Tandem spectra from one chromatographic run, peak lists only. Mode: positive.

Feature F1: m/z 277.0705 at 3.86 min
m/z	I(rel)
188.047	9
216.042	45
217.045	11
219.029	20
229.013	8
233.045	4
244.037	12
247.024	33
248.027	8
262.047	100
263.051	29
277.071	71

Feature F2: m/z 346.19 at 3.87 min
m/z	I(rel)
176.071	23
177.074	24
188.071	11
189.074	14
203.090	6
216.102	4
217.105	7
266.118	4
267.121	18
268.125	4
269.137	9
308.165	4
309.168	100
310.171	28
327.179	95
328.181	30

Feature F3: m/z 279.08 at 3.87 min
m/z	I(rel)
188.044	4
189.050	7
216.041	11
217.045	39
218.047	11
219.029	5
220.032	17
230.016	8
245.040	12
247.023	5
248.027	31
249.029	10
262.047	7
263.050	100
264.052	36

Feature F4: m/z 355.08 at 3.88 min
m/z	I(rel)
69.034	100
70.037	9
165.054	84
166.058	18
215.010	11
216.014	12
217.007	64
218.011	5
286.055	10
287.049	34
295.054	4

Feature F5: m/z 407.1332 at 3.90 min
m/z	I(rel)
57.070	7
67.055	16
85.065	100
103.076	40
127.075	10
145.086	16
263.055	5
282.073	9
308.164	12
326.175	5
330.146	6
348.155	8

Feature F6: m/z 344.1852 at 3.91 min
m/z	I(rel)
176.070	34
188.070	16
202.086	6
216.102	9
266.118	13
268.133	7
308.164	80
309.168	11
326.175	100
327.178	14
344.186	5

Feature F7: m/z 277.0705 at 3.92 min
m/z	I(rel)
188.047	7
216.042	35
217.046	5
219.029	14
229.013	8
233.045	5
244.037	10
247.024	30
262.047	100
263.050	11
277.071	79

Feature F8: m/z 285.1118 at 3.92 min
m/z	I(rel)
215.107	7
239.107	19
242.094	7
257.117	100
258.120	12
285.112	23

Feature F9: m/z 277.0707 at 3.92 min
m/z	I(rel)
188.047	8
201.018	4
216.041	42
217.045	12
219.029	20
229.013	8
244.036	10
247.023	33
248.027	8
262.047	100
263.050	31
277.070	71

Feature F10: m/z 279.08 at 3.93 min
m/z	I(rel)
188.044	4
189.050	7
216.041	10
217.045	38
218.047	10
219.029	4
220.032	15
230.017	8
245.040	11
246.043	4
247.023	5
248.027	29
249.029	11
262.047	8
263.050	100
264.052	34

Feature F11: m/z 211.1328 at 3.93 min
m/z	I(rel)
55.055	23
67.055	26
79.055	24
81.034	100
81.070	37
83.050	47
83.086	41
91.055	27
93.070	18
95.050	34
95.086	15
105.070	22
119.086	22
133.101	17
147.117	19
157.101	20
175.112	16
193.122	19

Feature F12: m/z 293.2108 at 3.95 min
m/z	I(rel)
55.055	34
67.055	32
71.086	26
79.055	25
81.070	39
83.086	25
93.070	41
95.049	100
95.086	37
107.086	38
109.101	26
119.086	26
121.101	23
137.096	28
149.096	27
151.112	80
163.112	35
293.211	100

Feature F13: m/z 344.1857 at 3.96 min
m/z	I(rel)
176.071	36
188.070	16
202.086	6
216.102	9
266.117	17
268.133	9
308.164	95
309.167	12
326.175	100
327.178	14
344.186	6

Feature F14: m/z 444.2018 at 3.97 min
m/z	I(rel)
176.070	17
188.070	10
202.086	9
216.102	7
266.117	19
268.133	7
308.164	100
309.168	15
326.175	40
327.178	7

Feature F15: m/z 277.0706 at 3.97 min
m/z	I(rel)
188.047	5
216.041	37
219.029	12
229.013	7
233.044	6
244.036	11
247.023	29
262.047	100
263.050	9
277.070	79

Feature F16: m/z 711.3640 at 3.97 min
m/z	I(rel)
176.071	8
188.070	4
202.086	5
266.117	14
308.164	100
309.167	12
326.175	47
327.177	6
386.196	31

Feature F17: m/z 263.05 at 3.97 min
m/z	I(rel)
81.070	4
91.055	5
93.070	4
119.049	6
123.044	40
133.101	5
147.044	6
147.080	5
175.039	6
188.010	8
203.034	100
204.037	10
219.029	4
231.028	25
248.031	11

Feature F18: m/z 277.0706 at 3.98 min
m/z	I(rel)
188.047	9
216.042	44
217.045	12
219.029	21
229.013	8
233.045	4
244.036	12
247.023	33
248.027	9
262.047	100
263.050	31
277.070	72

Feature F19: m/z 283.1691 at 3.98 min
m/z	I(rel)
107.086	5
121.065	54
122.068	3
149.096	6
161.096	2
171.080	5
175.112	2
185.096	3
197.096	3
199.112	4
241.122	5
283.169	100

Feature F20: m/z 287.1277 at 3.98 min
m/z	I(rel)
226.099	5
241.122	88
242.125	10
269.117	100
270.120	13
287.128	6

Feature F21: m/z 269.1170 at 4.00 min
m/z	I(rel)
209.096	10
210.103	7
223.111	10
226.099	17
241.122	100
242.125	14
254.093	6
269.117	41

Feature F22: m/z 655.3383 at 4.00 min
m/z	I(rel)
176.070	9
188.070	7
202.086	20
216.102	6
266.117	19
268.133	9
284.128	4
308.164	100
309.168	11
326.175	37

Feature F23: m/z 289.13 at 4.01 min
m/z	I(rel)
210.100	6
224.115	5
227.102	7
241.122	11
242.126	96
243.128	20
270.120	100
271.123	27

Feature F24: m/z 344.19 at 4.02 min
m/z	I(rel)
176.070	39
188.071	19
215.071	8
216.101	8
225.091	16
253.086	13
257.117	8
266.117	14
267.098	7
268.133	8
271.096	27
285.111	12
286.120	6
308.164	93
309.167	13
326.175	100
327.178	13
344.186	8

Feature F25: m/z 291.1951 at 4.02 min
m/z	I(rel)
55.055	40
67.055	44
79.055	52
81.070	86
91.055	37
93.070	46
95.086	44
105.070	36
107.086	49
117.070	40
119.086	100
121.065	38
131.085	46
135.080	71
145.101	66
147.080	86
273.185	44
291.195	37

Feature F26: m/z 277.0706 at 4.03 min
m/z	I(rel)
188.046	7
216.041	39
217.046	5
219.029	13
229.013	7
233.045	6
244.036	11
247.023	29
262.047	100
263.050	11
277.070	79

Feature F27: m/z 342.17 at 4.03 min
m/z	I(rel)
107.086	12
125.096	9
176.070	22
188.070	53
202.086	11
216.065	24
218.081	6
240.232	6
254.117	10
266.117	26
268.133	8
282.114	7
282.148	100
283.151	12
296.164	27
306.148	45
324.159	41
342.170	62

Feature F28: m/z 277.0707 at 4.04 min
m/z	I(rel)
188.046	9
216.041	43
217.045	11
219.028	19
229.013	9
233.044	4
244.036	11
247.023	31
248.027	8
262.047	100
263.050	30
277.070	71

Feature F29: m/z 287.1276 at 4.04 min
m/z	I(rel)
223.112	4
226.098	6
241.122	92
242.125	11
269.083	4
269.117	100
270.120	12
287.127	7

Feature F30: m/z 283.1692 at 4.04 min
m/z	I(rel)
107.086	4
111.081	4
119.086	2
121.065	35
122.068	2
123.081	2
147.080	2
149.096	5
161.096	2
171.080	4
175.112	2
185.096	3
197.096	2
199.112	3
231.899	2
241.122	3
241.158	3
283.169	100

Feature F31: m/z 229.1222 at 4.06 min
m/z	I(rel)
171.080	4
173.096	3
174.067	4
179.085	6
182.073	3
187.075	6
188.083	39
189.090	11
197.096	16
198.103	9
199.075	5
199.111	3
201.091	13
201.127	3
211.111	10
214.098	40
215.102	5
229.122	100

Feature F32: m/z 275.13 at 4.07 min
m/z	I(rel)
188.083	34
189.090	11
229.122	100
230.126	11
233.044	4

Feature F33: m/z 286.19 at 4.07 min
m/z	I(rel)
119.086	3
121.065	3
125.096	5
161.096	3
187.111	4
223.112	3
226.098	4
227.106	8
240.109	3
241.087	4
241.122	52
255.101	49
257.117	10
258.120	18
269.081	10
269.117	59
272.068	8
286.188	100

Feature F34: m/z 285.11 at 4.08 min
m/z	I(rel)
63.983	5
215.107	6
239.106	20
242.094	6
257.117	100
258.121	12

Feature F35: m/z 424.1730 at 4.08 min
m/z	I(rel)
188.070	6
216.065	13
324.159	6
342.170	100
343.173	16
424.173	21

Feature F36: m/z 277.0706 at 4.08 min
m/z	I(rel)
107.086	5
188.046	6
189.087	7
216.041	38
219.029	14
229.013	8
230.125	27
231.128	4
233.044	7
244.036	11
247.023	28
262.047	100
263.050	11
277.070	75

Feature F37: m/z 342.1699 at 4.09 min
m/z	I(rel)
106.065	26
109.101	18
120.044	21
121.101	16
132.044	38
133.101	11
158.060	17
160.076	15
162.055	16
172.076	42
174.055	30
188.070	100
204.065	14
216.065	55
282.148	15
294.149	13
324.160	17
342.170	47

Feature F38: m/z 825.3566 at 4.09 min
m/z	I(rel)
342.170	91
343.173	13
424.173	100
425.176	14

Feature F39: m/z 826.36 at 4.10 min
m/z	I(rel)
342.170	100
343.173	31
424.173	95
425.176	37

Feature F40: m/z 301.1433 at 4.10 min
m/z	I(rel)
201.091	9
223.112	15
224.118	4
227.143	14
237.127	10
240.114	18
241.086	8
241.122	9
255.101	5
255.138	100
256.141	11
265.122	7
268.109	51
269.080	5
269.112	6
283.133	52
284.136	5
301.143	32

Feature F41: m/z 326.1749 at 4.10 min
m/z	I(rel)
74.061	18
121.101	4
176.071	7
188.070	20
202.086	5
216.102	11
228.102	9
266.117	52
267.121	6
308.164	100
309.167	15
326.175	14

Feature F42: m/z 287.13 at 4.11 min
m/z	I(rel)
64.043	6
209.096	6
226.098	6
227.106	4
241.122	100
242.126	14
255.102	15
258.120	13
269.117	82
270.120	11
287.127	9

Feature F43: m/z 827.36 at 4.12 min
m/z	I(rel)
308.164	5
342.170	96
343.173	88
344.176	18
424.173	85
425.176	100
426.180	23

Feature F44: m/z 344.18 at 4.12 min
m/z	I(rel)
109.101	43
188.071	8
189.074	8
200.070	100
201.074	10
217.069	4
308.164	8
326.175	15

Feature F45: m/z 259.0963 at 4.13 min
m/z	I(rel)
189.091	5
200.083	6
204.065	6
213.091	15
215.074	6
215.106	42
216.110	5
241.086	95
242.089	13
259.096	100

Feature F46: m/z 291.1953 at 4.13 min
m/z	I(rel)
55.055	43
67.055	48
79.055	46
81.070	79
91.055	45
93.070	35
95.086	32
97.102	49
105.070	33
107.086	48
117.070	35
119.086	100
125.096	39
131.085	43
135.080	39
145.101	50
147.080	99
273.185	42

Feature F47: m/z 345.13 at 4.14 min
m/z	I(rel)
109.101	39
110.105	5
200.071	100
201.074	21
285.112	35
286.115	4
326.175	16
327.178	6

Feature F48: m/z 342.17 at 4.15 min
m/z	I(rel)
106.065	21
109.101	16
120.044	20
121.101	14
132.044	29
133.101	11
158.060	14
160.076	11
162.055	12
172.076	37
174.055	27
188.070	100
216.065	50
240.231	15
282.148	14
294.149	11
324.159	15
342.170	46

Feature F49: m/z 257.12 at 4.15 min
m/z	I(rel)
121.065	5
171.080	14
185.096	7
187.112	5
193.101	15
196.088	8
197.096	9
200.083	31
201.088	5
211.111	80
212.117	11
213.127	15
215.071	58
215.106	100
216.110	10
229.122	6
239.106	26
257.117	49

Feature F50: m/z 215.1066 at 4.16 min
m/z	I(rel)
159.080	4
169.101	3
187.076	4
187.112	9
188.083	4
197.096	18
200.083	69
201.087	7
215.106	100

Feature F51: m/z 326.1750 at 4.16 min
m/z	I(rel)
109.101	12
188.070	6
200.071	26
252.102	5
266.117	100
267.121	12
308.164	54
309.168	9
326.174	7

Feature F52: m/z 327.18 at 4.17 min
m/z	I(rel)
109.101	6
188.070	7
200.070	13
252.102	5
266.117	100
267.121	36
308.164	43
309.168	23

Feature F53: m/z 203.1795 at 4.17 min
m/z	I(rel)
69.070	7
81.070	20
84.960	11
93.070	11
95.086	57
100.024	4
105.070	21
107.086	33
109.101	35
119.086	20
121.101	21
123.117	6
133.101	27
147.117	44
148.120	4
161.132	16
175.148	9
203.179	100

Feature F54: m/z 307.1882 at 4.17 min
m/z	I(rel)
188.070	7
252.102	4
266.117	100
307.188	31

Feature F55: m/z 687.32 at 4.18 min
m/z	I(rel)
176.070	5
188.070	4
266.117	10
308.164	100
309.168	12
326.175	17
344.141	5
362.151	43
363.154	5

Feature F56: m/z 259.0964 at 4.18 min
m/z	I(rel)
189.091	6
200.083	6
213.091	15
215.074	6
215.106	46
216.110	6
241.086	96
242.089	12
259.096	100

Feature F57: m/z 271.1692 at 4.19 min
m/z	I(rel)
55.055	11
95.086	23
111.081	39
147.080	41
149.059	11
159.080	38
171.080	24
173.096	100
185.096	19
187.112	24
197.096	24
211.111	23
215.106	12
225.091	14
227.143	15
229.122	16
253.158	18
271.168	16

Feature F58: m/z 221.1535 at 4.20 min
m/z	I(rel)
55.055	15
67.055	17
69.070	17
79.055	37
81.070	51
91.055	24
93.070	100
95.049	58
95.086	35
105.070	38
107.086	89
111.044	15
119.086	37
121.101	17
133.101	23
161.132	52
185.132	24
221.153	85

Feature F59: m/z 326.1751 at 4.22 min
m/z	I(rel)
109.101	5
176.070	22
188.070	18
200.071	11
216.102	7
252.101	5
266.117	100
267.120	11
308.164	65
309.168	9
326.175	56

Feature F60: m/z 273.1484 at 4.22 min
m/z	I(rel)
69.070	7
121.065	6
147.080	6
159.080	10
169.101	9
171.080	17
185.096	10
187.075	6
195.080	4
212.119	5
213.091	11
227.143	100
228.146	13
237.127	12
255.138	75
256.141	11
273.148	10

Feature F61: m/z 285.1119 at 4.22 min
m/z	I(rel)
225.091	8
239.106	58
240.110	7
241.085	20
242.090	7
253.085	14
254.093	43
255.097	6
256.104	8
257.116	6
267.101	92
268.105	12
269.080	13
270.088	100
271.091	11
285.111	98

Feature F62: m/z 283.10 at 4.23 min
m/z	I(rel)
240.078	27
241.085	28
255.101	100
256.105	12
269.080	25
283.096	27

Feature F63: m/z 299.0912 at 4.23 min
m/z	I(rel)
215.106	5
243.101	20
256.073	14
271.096	100
272.100	13
299.091	26

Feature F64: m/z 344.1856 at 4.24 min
m/z	I(rel)
176.070	23
188.070	14
200.070	8
216.102	8
240.232	7
266.117	6
273.076	4
308.164	21
326.175	100
327.178	14

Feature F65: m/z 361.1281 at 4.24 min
m/z	I(rel)
181.086	8
188.083	9
215.070	14
229.122	33
239.106	21
241.086	24
255.101	38
256.106	8
257.117	27
258.088	7
267.101	9
273.076	79
273.112	46
274.079	10
274.115	6
283.096	14
301.107	100
302.111	14

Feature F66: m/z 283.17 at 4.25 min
m/z	I(rel)
169.101	33
171.080	6
185.096	7
199.112	4
240.078	24
241.085	25
255.101	100
256.105	13
269.081	20
283.169	88

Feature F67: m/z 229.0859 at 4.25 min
m/z	I(rel)
159.080	3
173.096	7
183.080	21
186.067	6
187.075	3
201.091	57
202.094	6
211.075	7
214.062	16
215.067	3
229.086	100

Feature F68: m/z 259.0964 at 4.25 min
m/z	I(rel)
189.091	6
200.083	10
213.091	25
215.106	41
216.109	5
241.086	100
242.089	12
259.096	67

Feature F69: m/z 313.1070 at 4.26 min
m/z	I(rel)
95.086	9
121.101	8
162.055	11
174.055	8
203.034	20
222.068	12
225.091	10
253.085	13
266.057	38
270.089	68
271.091	9
281.081	51
282.085	8
285.112	95
286.115	11
294.148	9
298.084	34
313.107	100

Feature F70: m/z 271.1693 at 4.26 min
m/z	I(rel)
95.086	14
111.081	26
121.065	9
147.080	35
159.080	37
171.080	24
173.096	100
174.100	8
185.096	19
187.112	22
197.096	21
211.112	14
215.107	7
227.143	8
229.122	15
243.102	7
253.159	19
271.169	16

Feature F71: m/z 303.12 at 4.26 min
m/z	I(rel)
159.117	5
204.078	4
205.086	14
215.070	5
229.086	13
239.107	22
243.065	12
247.096	5
257.081	28
257.117	47
258.120	7
267.065	8
270.089	4
285.078	6
285.112	100
286.115	13

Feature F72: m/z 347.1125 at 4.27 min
m/z	I(rel)
111.081	5
174.031	7
220.036	6
230.021	10
233.009	7
233.044	13
248.031	76
249.035	7
254.057	5
263.055	100
264.059	9
282.052	7
328.181	8

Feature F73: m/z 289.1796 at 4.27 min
m/z	I(rel)
69.071	13
83.086	20
111.081	14
121.065	15
129.091	14
147.080	100
159.080	29
161.096	32
163.076	20
171.080	14
173.096	72
175.112	14
185.096	16
187.112	25
211.112	12
215.107	18
229.123	16
289.179	13

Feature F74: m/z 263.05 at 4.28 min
m/z	I(rel)
174.031	14
179.034	10
190.026	6
192.041	6
205.013	5
220.036	13
230.021	17
233.008	14
248.031	100
249.035	10

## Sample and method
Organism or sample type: Euphorbiaceae
MS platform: Q-Exactive Plus
Preparation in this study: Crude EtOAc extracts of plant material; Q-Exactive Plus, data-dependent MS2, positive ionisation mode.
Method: Q-Exactive Plus, ddMS2, positive mode
Setting: New Caledonia
Extract: ethyl acetate
Material: plant crude extract
Study: New Caledonian Euphorbiaceae part1
Keywords: euphorbiaceae, new-caledonia
